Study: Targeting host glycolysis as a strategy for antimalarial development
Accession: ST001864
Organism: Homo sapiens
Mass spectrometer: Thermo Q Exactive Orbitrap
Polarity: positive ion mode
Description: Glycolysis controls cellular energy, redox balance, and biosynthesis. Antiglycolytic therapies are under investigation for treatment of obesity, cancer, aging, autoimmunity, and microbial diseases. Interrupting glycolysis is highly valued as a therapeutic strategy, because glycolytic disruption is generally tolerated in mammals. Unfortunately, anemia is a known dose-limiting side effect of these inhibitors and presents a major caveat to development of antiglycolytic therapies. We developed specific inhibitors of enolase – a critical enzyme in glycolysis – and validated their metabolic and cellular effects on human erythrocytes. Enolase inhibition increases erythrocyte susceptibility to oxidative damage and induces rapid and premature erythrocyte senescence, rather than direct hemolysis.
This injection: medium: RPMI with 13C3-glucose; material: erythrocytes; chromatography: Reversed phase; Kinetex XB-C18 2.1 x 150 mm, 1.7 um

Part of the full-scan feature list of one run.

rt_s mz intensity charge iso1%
58 74.532 1.9e5 - -
58 74.033 1.4e5 - -
58 220.981 8.7e4 - -
58 117.074 8.6e4 - -
59 254.816 3.5e5 - -
59 72.082 3.4e5 - -
59 218.984 3.1e5 - -
59 132.998 2.7e5 - -
59 80.035 2.4e5 - -
59 168.445 2.3e5 - -
59 77.009 2.2e5 - -
59 164.067 1.7e5 - -
59 265.016 1.4e5 - -
59 238.842 1.3e5 - -
59 71.532 1.2e5 - -
59 223.989 1.1e5 - -
59 159.149 8.5e4 - -
60 116.891 3.3e5 - -
60 256.813 3.2e5 - -
60 310.837 2.5e5 - -
60 312.835 1.9e5 - -
60 201.072 1.5e5 - -
60 296.861 1.3e5 - -
60 204.220 1.2e5 - -
60 212.852 1.1e5 - -
60 268.960 1.0e5 - -
60 380.822 1.0e5 - -
60 223.054 9.2e4 - -
60 258.811 9.1e4 - -
60 324.882 8.0e4 - -
60 103.000 7.9e4 - -
60 245.079 2.5e5 - -
60 123.595 2.1e5 - -
60 294.863 1.9e5 - -
60 278.889 1.6e5 - -
60 446.813 1.5e5 - -
60 334.911 1.5e5 - -
60 362.851 1.3e5 - -
60 378.825 1.3e5 - -
60 462.787 1.2e5 - -
60 476.750 1.1e5 - -
60 492.724 9.7e4 - -
60 530.774 8.7e4 - -
60 464.784 8.1e4 - -
61 232.897 3.7e5 - -
61 169.046 2.9e5 - -
61 204.957 2.2e5 - -
61 220.931 1.8e5 - -
61 290.916 1.3e5 - -
61 474.752 1.3e5 - -
61 490.726 1.1e5 - -
61 430.839 1.1e5 - -
61 408.762 9.8e4 - -
61 134.101 9.4e4 - -
61 318.937 8.8e4 - -
61 514.800 8.2e4 - -
62 456.841 3.7e5 - -
62 472.816 3.7e5 - -
62 372.880 3.6e5 - -
62 356.906 1.9e5 - -
62 404.828 1.8e5 - -
62 272.945 1.7e5 - -
62 390.851 1.6e5 - -
62 474.813 1.5e5 - -
62 374.877 1.1e5 - -
62 406.765 9.7e4 - -
62 424.736 9.5e4 - -
62 422.738 8.0e4 - -
62 440.868 2.8e5 - -
62 540.804 2.0e5 - -
62 524.829 1.6e5 - -
62 608.791 1.6e5 - -
62 234.894 1.4e5 - -
62 414.216 1.3e5 - -
62 458.839 1.3e5 - -
62 556.779 1.2e5 - -
62 604.782 1.1e5 - -
62 488.791 1.1e5 - -
62 624.766 1.1e5 - -
62 692.752 1.1e5 - -
62 508.855 1.0e5 - -
62 592.816 1.0e5 - -
62 424.893 1.0e5 - -
62 676.778 9.8e4 - -
62 542.801 9.4e4 - -
62 796.621 9.0e4 - -
63 402.817 2.3e5 - -
63 384.846 2.1e5 - -
63 332.832 1.7e5 - -
63 336.844 1.5e5 - -
63 622.754 1.4e5 - -
63 386.843 1.0e5 - -
63 285.100 8.6e4 - -
63 560.711 8.2e4 - -
63 644.672 7.8e4 - -
64 155.079 2.8e5 - -
64 722.689 2.5e5 - -
64 804.652 2.3e5 - -
64 470.805 2.1e5 - -
64 620.756 2.1e5 - -
